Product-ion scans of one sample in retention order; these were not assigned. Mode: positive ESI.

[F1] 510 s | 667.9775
# mz	rel. int.
117.0960	100
664.7585	45
175.1361	39
665.0948	35
117.0586	33
665.4357	32
115.0794	27
641.4316	26
447.2918	25
233.1773	22
621.3765	20
563.3459	20
447.2560	20
505.3301	19
389.2488	19
389.2224	18
133.0896	16
157.1079	16
371.2388	16
331.1741	16
641.9413	15
664.4454	15
186.1269	14
448.2589	13
505.2963	13
99.0845	13
313.2023	12
331.2068	12
665.7596	12
175.1012	12
89.0646	12
137.1114	12
233.1401	12
664.9558	12
291.2182	12
108.0902	11

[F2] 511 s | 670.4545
# mz	rel. int.
117.0966	100
389.2532	82
175.1369	80
447.2598	80
389.2177	77
447.2914	77
505.3020	73
117.0590	63
563.3408	61
641.4371	58
621.3911	52
186.1277	52
331.2142	45
641.9396	44
233.1779	42
313.2032	40
371.2408	36
157.1261	34
99.0870	31
115.0809	29
175.1022	29
642.4403	29
622.4042	26
157.1076	25
313.1670	25
133.0918	24
506.3016	24
448.2948	21
477.3038	20
147.1065	19
291.2235	18
331.1761	17
487.3339	16
668.5005	16
565.3726	16
593.3839	16

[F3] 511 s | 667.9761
# mz	rel. int.
175.1369	100
117.0955	83
664.7708	68
665.1005	68
665.4348	56
505.2969	42
233.1790	42
641.4374	42
563.3455	42
664.4560	37
447.2595	37
157.1277	34
447.2965	33
621.3801	31
389.2174	31
389.2509	30
665.7702	30
117.0594	26
108.0909	25
331.2100	24
641.9373	23
505.3391	23
137.1114	21
255.1626	21
186.1244	21
87.0482	20
175.1030	19
157.1066	18
331.1758	17
233.1422	17
313.2068	16
664.9500	16
133.0902	14
115.0807	14
666.0977	14
99.0857	14

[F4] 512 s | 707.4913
# mz	rel. int.
184.0775	100
117.0959	86
175.1378	66
670.4401	37
157.1250	35
131.0732	33
447.2910	33
637.4116	30
695.4495	28
521.3358	26
233.1789	26
133.0909	24
389.2537	23
89.0657	23
670.9384	23
99.0863	22
505.3399	21
463.2944	21
579.3710	20
115.0795	18
580.3733	18
87.0512	17
371.2409	17
191.1307	16
705.4745	15
563.3729	15
347.2026	14
696.4573	14
405.2436	14
448.2977	13
313.1996	13
186.1257	13
255.1617	12
291.2182	12
429.2880	12
165.1033	11

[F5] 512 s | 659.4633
# mz	rel. int.
117.0955	100
117.0590	51
175.1373	45
447.2588	42
389.2161	41
621.3869	36
233.1787	35
115.0805	34
157.1262	32
505.3042	30
99.0859	27
659.4672	21
563.3376	20
175.0982	19
622.3899	18
87.0489	18
108.0924	17
371.2445	17
657.4521	16
133.0937	15
389.2536	15
656.4348	15
291.1847	14
656.9440	14
89.0638	14
291.2203	13
177.1157	13
349.1822	12
390.2205	12
331.1683	11
101.1029	11
564.3412	10
313.2002	10
371.2108	10
331.2112	10
186.1074	10

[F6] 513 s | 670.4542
# mz	rel. int.
117.0961	100
447.2570	72
175.1382	64
389.2180	61
641.4427	56
389.2522	54
505.3030	51
447.2944	46
641.9407	44
621.3812	38
117.0596	38
563.3439	37
233.1785	37
313.2031	33
186.1264	30
157.1266	30
331.2125	30
87.0494	27
642.4357	27
448.2614	23
157.1053	23
371.2096	20
331.1749	19
81.0368	19
371.2415	18
99.0852	18
487.3251	17
59.0577	16
255.1603	16
115.0814	15
390.2233	15
133.0916	14
429.2815	12
622.3904	12
506.3069	12
651.4234	12

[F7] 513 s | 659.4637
# mz	rel. int.
117.0955	100
563.3431	69
175.1376	67
157.1261	62
505.3032	56
117.0588	50
233.1750	46
447.2851	44
99.0867	42
133.0891	41
389.2185	40
621.3906	40
657.4460	40
447.2640	38
656.4244	35
115.0800	30
87.0498	29
549.3586	26
433.2728	25
389.2568	25
375.2355	25
331.2119	23
349.1885	22
331.1732	22
291.2263	20
137.1103	20
157.1073	18
166.0972	18
89.0644	18
108.0898	18
609.3740	18
215.1495	18
175.1002	16
313.2049	16
635.4155	16
449.2656	16

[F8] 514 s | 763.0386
# mz	rel. int.
117.0960	100
175.1371	63
759.5150	38
233.1782	31
99.0846	29
157.1272	27
389.2536	26
103.0427	24
579.3347	23
753.4647	23
447.2911	23
637.3749	22
695.4208	21
759.8610	21
405.2120	20
521.2966	20
754.4626	20
186.1280	20
115.0790	19
108.0918	17
463.2527	16
505.3342	16
313.2022	15
157.1093	14
87.0488	13
760.1952	13
331.2103	13
371.2450	12
137.1114	12
760.0170	12
696.4207	12
563.3760	11
347.1716	10
191.0948	10
215.1487	10
291.2195	10

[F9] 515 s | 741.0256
# mz	rel. int.
117.0963	100
175.1366	70
233.1787	56
447.2931	47
157.1271	42
419.2238	34
389.2516	33
505.3399	29
535.3087	27
737.4974	26
186.1283	25
87.0495	24
651.3958	24
99.0851	23
115.0791	23
157.1081	23
593.3550	23
563.3761	22
215.1502	21
467.3100	21
103.0436	21
477.2694	21
291.2195	20
331.2124	19
709.4394	19
313.2001	18
244.1683	16
496.3358	16
506.3373	15
594.3611	15
108.0908	15
118.0997	14
380.2503	13
137.1099	13
679.4648	13
177.1190	12

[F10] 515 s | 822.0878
# mz	rel. int.
117.0958	100
175.1370	64
157.1268	47
233.1775	43
813.5153	39
186.1288	38
755.4762	35
447.2952	31
115.0803	31
99.0853	29
177.1168	29
505.3358	28
639.3946	27
697.4396	26
389.2546	24
523.3080	23
144.0812	22
133.0906	22
581.3478	22
176.1416	20
465.2702	20
157.1100	19
291.2203	19
327.2040	19
371.2426	19
313.2028	17
195.1158	16
87.0496	16
108.0915	15
349.1867	15
814.5199	15
563.3735	14
166.0953	13
756.4888	13
407.2193	12
698.4392	12

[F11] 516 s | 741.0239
# mz	rel. int.
117.0959	100
175.1373	79
233.1792	52
389.2518	50
157.1080	44
447.2945	37
115.0800	35
157.1254	35
99.0858	34
103.0443	34
186.1283	29
651.3934	28
737.4991	27
535.3129	26
593.3547	25
709.4368	25
477.2647	24
419.2267	23
205.1104	22
505.3406	21
331.2134	21
679.4598	19
563.3762	19
87.0499	19
438.2908	18
361.1849	17
313.2021	17
371.2416	16
525.3525	15
133.0889	15
108.0904	15
710.4347	14
438.7942	14
621.4220	14
215.1500	13
467.3126	13

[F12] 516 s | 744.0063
# mz	rel. int.
117.0957	100
175.1364	89
447.2940	68
389.2545	63
505.3386	53
186.1288	50
233.1795	48
419.2286	46
709.4329	40
651.3911	39
157.1252	39
157.1063	37
103.0439	37
563.3762	36
477.2673	36
535.3140	35
593.3551	34
99.0850	33
313.2010	33
621.4165	27
679.4570	26
361.1838	25
205.1105	24
255.1599	24
331.2129	24
737.5113	23
115.0802	23
108.0911	21
448.2993	20
371.2436	20
429.2801	18
438.2923	18
244.1712	17
536.3196	17
215.1469	16
409.2712	15

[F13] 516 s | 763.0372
# mz	rel. int.
759.5127	100
117.0961	68
175.1371	60
760.0109	40
186.1276	36
233.1786	35
157.1264	34
759.8526	29
99.0852	25
115.0805	24
753.4661	23
389.2562	23
87.0499	22
215.1491	22
157.1081	22
521.2890	21
103.0418	20
760.5215	19
695.4174	18
759.0084	17
447.2989	16
760.1951	16
405.2106	16
313.1992	15
463.2507	15
563.3776	14
754.4614	13
165.0879	13
637.3831	13
505.3426	13
191.0960	13
81.0380	13
331.2144	12
371.2454	12
291.2215	12
108.0910	11

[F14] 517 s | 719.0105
# mz	rel. int.
175.1372	100
117.0955	100
389.2539	54
157.1262	49
447.2941	45
607.3710	40
115.0800	40
491.2872	39
233.1772	38
99.0848	37
103.0447	36
549.3303	35
87.0498	35
186.1273	34
505.3337	32
665.4062	32
157.1077	31
433.2437	27
375.2007	26
715.4771	26
137.1114	25
161.0854	24
331.2122	21
108.0915	19
313.2007	19
291.2188	18
255.1601	17
215.1500	17
715.9763	17
563.3768	15
692.4649	14
317.1573	14
179.1000	13
219.1248	13
487.3269	13
608.3704	13

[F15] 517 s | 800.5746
# mz	rel. int.
117.0961	100
175.1367	70
233.1786	48
157.1283	38
157.1068	33
769.4952	31
99.0867	31
447.2963	31
186.1284	30
115.0796	28
595.3690	27
389.2516	26
479.2834	26
133.0915	25
653.4059	24
711.4509	22
712.4547	20
537.3280	20
798.5007	18
421.2447	18
87.0486	16
563.3804	16
177.1174	15
108.0911	15
363.2003	14
505.3430	14
173.1030	14
283.1779	14
89.0650	13
621.4167	13
371.2457	12
313.2027	12
291.2179	11
679.4597	11
215.1493	11
331.2188	11

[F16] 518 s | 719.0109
# mz	rel. int.
117.0955	100
175.1369	77
665.4072	38
233.1786	36
157.1261	35
433.2438	35
389.2510	34
87.0506	34
103.0432	32
115.0802	31
491.2816	29
447.2954	26
505.3317	26
549.3235	24
607.3683	24
186.1275	23
99.0856	23
331.2116	22
313.2018	21
161.0862	19
157.1108	18
375.2014	18
81.0367	17
692.4700	17
715.4874	15
108.0897	15
291.2184	15
563.3776	12
666.4121	12
390.2578	10
429.2800	10
492.2837	10
255.1579	9
692.9791	9
434.2438	9
371.2435	9

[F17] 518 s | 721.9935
# mz	rel. int.
117.0949	100
175.1364	77
389.2538	70
665.4100	59
447.2963	57
491.2861	57
433.2447	52
157.1077	50
233.1772	50
505.3345	49
103.0441	44
549.3268	44
99.0857	38
375.2025	35
607.3657	34
87.0489	34
331.2115	32
157.1260	31
313.2030	27
186.1287	24
215.1508	22
621.4203	22
133.0916	21
161.0861	20
390.2558	20
692.9750	19
115.0801	19
563.3776	19
608.3768	18
177.1197	16
492.2858	16
692.4800	16
179.1026	16
434.2434	15
448.2959	15
666.4140	15

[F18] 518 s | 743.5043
# mz	rel. int.
117.0952	100
175.1373	92
447.2955	68
389.2545	58
233.1783	49
99.0855	42
535.3070	36
103.0432	35
593.3538	33
115.0799	32
563.3802	32
709.4359	32
651.3913	31
621.4161	28
505.3356	28
419.2261	27
331.2124	26
157.1254	26
186.1271	24
477.2710	23
313.2010	22
108.0907	21
157.1099	21
177.1185	18
205.1093	17
710.4470	17
679.4614	17
594.3528	17
361.1868	16
371.2439	16
737.4952	16
87.0484	16
215.1504	15
448.2963	13
429.2877	12

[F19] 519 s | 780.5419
# mz	rel. int.
117.0963	100
175.1369	85
186.1285	72
447.2936	69
389.2532	68
233.1776	62
609.3852	54
725.4650	54
551.3423	50
157.1270	49
667.4244	49
151.0890	39
493.2994	37
331.2118	35
115.0798	33
377.2155	33
313.1999	33
157.1094	33
505.3374	32
563.3795	31
133.0878	31
99.0853	29
435.2609	26
726.4703	26
255.1567	25
215.1457	23
621.4163	22
448.2958	21
319.1740	21
177.1192	21
87.0503	20
371.2394	20
610.3868	18
291.2204	15
89.0651	15
668.4329	14

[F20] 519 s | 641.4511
# mz	rel. int.
389.2534	100
117.0959	79
447.2960	79
505.3362	70
563.3768	64
175.1374	55
621.4180	41
331.2133	40
313.2003	32
233.1778	24
157.1066	23
186.1290	22
448.2967	22
371.2403	21
157.1268	20
506.3401	19
564.3798	19
622.4241	16
429.2815	14
99.0847	13
255.1594	12
115.0795	12
81.0374	11
487.3279	10
387.2387	10
390.2622	10
87.0496	9
176.1388	9
503.3258	8
215.1497	8
314.2059	8
620.7305	8
133.0916	7

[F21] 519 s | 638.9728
# mz	rel. int.
635.7491	100
117.0953	68
447.2939	66
635.4147	65
636.0833	57
175.1368	56
389.2542	45
505.3359	40
563.3752	33
621.4229	33
636.4142	28
233.1781	24
313.2025	23
157.1073	21
331.2110	19
157.1273	16
186.1297	15
108.0912	13
448.2997	13
99.0857	12
255.1620	11
371.2398	11
636.7542	11
115.0805	11
506.3406	11
622.4202	10
564.3802	10
390.2568	9
487.3279	9
503.3248	8
429.2833	8
81.0367	7
137.1109	7
291.2174	6
635.3605	6
133.0888	6

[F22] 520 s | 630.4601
# mz	rel. int.
447.2951	100
389.2533	92
117.0954	89
175.1370	88
505.3356	83
621.4199	51
563.3762	48
331.2113	39
313.2005	36
233.1772	31
133.0905	25
99.0848	24
506.3377	23
622.4256	23
448.2938	23
371.2423	22
157.1259	22
108.0912	20
583.3304	19
390.2534	19
255.1601	18
115.0803	17
186.1252	17
445.2733	16
87.0471	15
157.1101	15
503.3181	15
177.1180	14
564.3751	14
627.4467	14
291.2194	14
525.2904	13
535.3295	12
477.2953	12
606.3968	11
487.3243	10

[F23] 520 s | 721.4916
# mz	rel. int.
117.0955	100
175.1372	60
233.1774	52
433.2434	48
447.2940	45
389.2524	41
186.1294	37
157.1273	36
607.3693	36
491.2854	35
665.4028	32
549.3224	29
505.3291	28
313.2018	26
161.0845	25
115.0807	25
331.2106	25
99.0855	22
103.0436	20
550.3297	20
375.2025	18
157.1102	18
291.2221	17
389.2188	16
563.3768	16
719.4734	15
371.2404	14
445.2794	13
81.0355	13
131.0766	13
179.1017	12
429.2885	12
692.4724	12
133.0899	11
101.1009	11
463.2889	10

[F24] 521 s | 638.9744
# mz	rel. int.
117.0954	100
635.7490	100
635.4128	84
447.2939	83
389.2523	73
636.0823	72
563.3790	70
505.3370	57
175.1371	56
233.1779	43
331.2104	43
636.4178	37
621.4144	36
157.1086	33
186.1287	30
157.1244	27
313.1990	25
115.0808	23
99.0855	23
371.2440	23
448.2955	20
390.2578	16
506.3391	16
622.4240	15
636.7539	15
403.2289	14
564.3779	11
619.4101	11
387.2416	11
59.0571	11
255.1589	10
81.0364	10
561.3570	9
519.3165	9
291.2182	9
503.3190	9

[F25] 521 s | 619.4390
# mz	rel. int.
117.0959	100
175.1380	73
389.2542	71
447.2942	65
505.3378	55
133.0904	49
597.3475	42
99.0850	34
563.3790	33
539.3120	29
233.1797	27
157.1242	26
331.2117	26
371.2440	26
313.2031	25
108.0898	25
115.0793	25
540.0065	23
166.0925	23
87.0499	22
177.1171	22
481.2638	20
513.3209	18
137.1114	17
542.3485	17
619.4420	16
484.2970	16
426.2653	14
426.7590	14

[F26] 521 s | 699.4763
# mz	rel. int.
117.0960	100
175.1362	91
233.1792	67
563.3456	61
389.2141	59
186.1291	58
157.1264	57
389.2512	57
505.2977	54
621.3817	54
447.2956	53
133.0898	52
447.2585	51
157.1061	46
99.0862	43
313.2002	38
117.0594	37
670.4542	33
679.4308	31
670.9608	30
89.0650	28
331.2109	28
184.0783	27
115.0794	27
681.4349	27
680.4363	26
371.2436	25
697.4349	25
535.3389	24
144.0817	24
506.3035	23
177.1154	23
166.0943	22
429.2837	21
393.2182	20
331.1770	20

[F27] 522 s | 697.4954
# mz	rel. int.
117.0952	100
175.1366	96
447.2946	65
389.2517	63
233.1783	57
447.2616	55
157.1251	54
563.3416	49
505.3006	47
679.4185	47
115.0802	46
670.9605	46
621.3922	45
117.0596	43
389.2156	40
505.3369	38
133.0908	34
313.2036	30
99.0847	29
157.1074	26
177.1176	26
186.1303	26
506.2999	25
81.0367	23
291.2207	23
670.4588	23
108.0921	22
175.1017	22
564.3514	21
331.2119	21
448.2656	21
87.0503	19
371.2416	18
166.0928	17
429.2800	16
622.3853	16

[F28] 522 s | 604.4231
# mz	rel. int.
389.2534	100
175.1376	79
117.0956	77
505.3325	65
447.2950	65
313.2018	59
133.0902	49
331.2099	47
563.3773	39
115.0798	37
437.2310	36
144.0809	36
553.3163	35
375.2171	35
233.1786	34
495.2825	30
506.3388	30
87.0499	29
433.2717	29
491.3038	29
520.3254	26
462.2842	26
186.1294	26
371.2436	26
549.3466	25
166.0958	24
390.2578	24
255.1602	24
157.1078	21
601.4105	21
448.3021	21

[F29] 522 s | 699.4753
# mz	rel. int.
117.0958	100
389.2521	63
175.1373	62
447.2933	53
447.2611	52
621.3841	52
563.3419	46
505.3009	45
117.0595	42
670.4580	42
679.4263	40
505.3315	39
186.1274	38
389.2215	36
99.0854	33
157.1247	31
157.1083	29
670.9576	27
175.0998	26
371.2418	25
233.1784	24
313.2020	24
331.1750	24
115.0789	19
133.0894	18
448.3021	17
564.3766	17
680.4244	17
331.2074	17
118.0995	16
184.0756	16
390.2215	15
215.1486	14
291.1838	14
87.0511	14
535.3416	14

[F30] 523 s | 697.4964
# mz	rel. int.
117.0953	100
175.1366	74
233.1771	52
447.2567	48
389.2524	47
505.3301	43
117.0602	42
447.2900	40
563.3426	38
157.1265	37
505.2997	36
115.0792	36
99.0856	35
389.2156	35
670.4542	35
621.3870	32
133.0892	31
313.1990	29
670.9552	27
679.4300	25
87.0489	25
331.2115	23
157.1112	22
108.0913	21
564.3445	21
371.2405	20
390.2536	19
449.2722	16
371.2063	16
331.1771	15
186.1274	14
166.0957	13
175.1035	13
622.3771	13
255.1579	12
693.9692	11

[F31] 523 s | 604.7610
# mz	rel. int.
389.2532	100
117.0948	95
447.2930	90
505.3366	62
175.1354	61
491.3044	55
331.2129	52
437.2387	52
563.3718	44
371.2403	43
233.1778	42
313.2010	41
133.0910	38
462.2831	35
553.3216	35
157.1255	33
495.2817	31
99.0860	31
404.2376	30
115.0796	30
177.1178	29
433.2623	29
549.3541	29
89.0654	27
144.0811	26
520.3215	26
188.1081	25
346.2023	25
564.3817	23
554.3189	22

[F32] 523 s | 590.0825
# mz	rel. int.
117.0959	100
447.2889	78
175.1367	68
389.2519	59
505.3389	51
563.3732	45
393.2128	40
567.3361	39
133.0907	39
371.2402	39
498.3116	37
87.0485	28
313.2009	28
440.2729	27
331.2115	26
115.0800	26
177.1179	26
469.2869	24
99.0863	23
451.2552	23
509.2996	23
233.1780	22
469.7896	20
382.2281	20
157.1260	19
144.0827	18
506.3416	17
390.2549	17
556.3560	16
411.2498	16
255.1611	16
503.3224	16
527.8324	16

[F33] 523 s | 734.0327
# mz	rel. int.
117.0956	100
175.1370	80
389.2538	56
233.1792	54
447.2901	52
505.3356	47
115.0792	41
563.3790	41
306.2793	38
157.1267	37
579.3665	37
99.0855	35
133.0900	33
637.4150	32
463.2848	32
521.3320	30
131.0756	28
405.2459	27
679.4544	26
157.1065	26
695.4585	25
186.1288	25
732.4608	24
331.2132	24
621.4152	24
137.1113	22
191.1320	22
313.1973	22
108.0893	22
87.0501	21
307.2852	21
291.2191	19
89.0636	19
409.2686	19
347.2078	17
467.3112	15

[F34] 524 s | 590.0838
# mz	rel. int.
447.2938	100
389.2511	80
175.1366	65
505.3359	64
117.0953	61
393.2124	53
313.2010	46
563.3800	43
567.3321	42
331.2107	41
133.0890	37
451.2517	34
99.0845	33
233.1780	33
469.2886	32
371.2432	28
353.2078	26
509.2968	24
527.3340	22
115.0801	22
177.1165	22
498.3105	21
411.2477	21
440.2675	20
166.0941	18
440.7711	18
429.2843	17
588.3720	17
487.3291	17
556.3575	16
564.3815	16

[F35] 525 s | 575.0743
# mz	rel. int.
389.2502	100
117.0954	99
447.2914	93
563.3755	70
505.3314	63
175.1368	57
523.3076	47
331.2110	44
133.0910	43
233.1797	42
349.1852	39
465.2675	38
313.2028	33
429.2844	32
506.3347	26
534.8431	25
573.4058	24
87.0500	24
448.2974	23
255.1601	23
447.7819	23
157.1070	21
477.3131	21
407.2274	20
476.3018	20

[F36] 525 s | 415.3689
# mz	rel. int.
151.0797	100
191.1108	20
152.0837	11
205.1264	5
177.0945	5
192.1166	2
123.0813	2
111.1218	2

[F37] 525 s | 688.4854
# mz	rel. int.
117.0963	100
175.1370	70
684.7813	56
447.2961	52
685.1100	51
685.4516	35
389.2531	35
505.3333	34
99.0863	34
233.1785	32
157.1275	32
115.0793	29
117.0577	28
389.2188	28
679.4228	24
157.1081	24
621.3820	23
108.0913	23
505.3001	21
331.2053	21
563.3784	20
175.1017	20
87.0494	20
447.2644	20
133.0897	19
685.9731	19
549.3647	19
684.4415	18
371.2422	18
491.3172	18
563.3486	17
665.4529	16
550.3660	15
433.2783	14
179.1199	14
375.2400	14

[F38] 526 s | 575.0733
# mz	rel. int.
117.0959	100
447.2916	76
389.2502	67
175.1361	42
133.0917	40
563.3731	40
349.1862	39
505.3292	34
371.2410	27
313.1992	27
331.2124	26
465.2680	26
448.2944	26
407.2253	25
523.3136	25
534.3422	22
115.0780	19
157.1091	19
177.1186	19
233.1787	18
389.7359	18
429.2892	17
390.2529	17
99.0846	17
506.3423	16
144.0805	16
255.1582	16
360.2159	14
87.0489	14
564.3681	14
573.3778	14

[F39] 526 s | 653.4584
# mz	rel. int.
117.0950	100
133.0897	66
175.1361	59
89.0643	50
157.1250	49
177.1180	44
233.1791	40
115.0795	33
581.3444	31
625.3765	28
305.1602	27
651.4282	26
637.4172	26
650.4245	25
99.0872	23
447.2896	22
349.1883	22
639.3892	22
477.3008	21
593.3882	21
144.0813	21
419.2578	21
433.2625	21
595.3761	20
463.2895	20
565.3565	19
87.0500	19
166.0937	19
507.3185	19
650.0847	19
509.2872	18
331.1987	18
609.3854	18

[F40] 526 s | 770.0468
# mz	rel. int.
117.0954	100
175.1372	92
233.1780	61
157.1260	52
389.2542	45
767.4785	39
447.2905	38
651.3948	34
709.4349	30
103.0440	30
593.3504	30
99.0850	28
419.2260	26
535.3090	25
186.1281	25
205.1091	24
505.3384	24
115.0805	24
477.2660	23
291.2202	22
361.1850	22
563.3757	22
313.2010	21
147.0695	21
768.4789	18
710.4310	18
87.0500	17
81.0368	17
108.0907	16
234.1839	16
766.5197	14
564.3786	13
172.0945	13
371.2393	13
448.2946	13
158.1299	13

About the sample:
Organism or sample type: Mus musculus
MS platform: impact
Preparation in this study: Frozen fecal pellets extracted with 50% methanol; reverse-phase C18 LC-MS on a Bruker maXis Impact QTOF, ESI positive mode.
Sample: material: feces; latitude and longitude as deposited: 32.84 N, 117.26 W; treatment: Trypanosoma cruzi infection (CL+Luc); time: day 28 post-infection; health: Chagas disease (infected); infection phase: post; extract: 50% methanol; method: LC-MS C18 positive ESI, maXis Impact
Keywords: Chagas, fecal, Trypanosoma cruzi
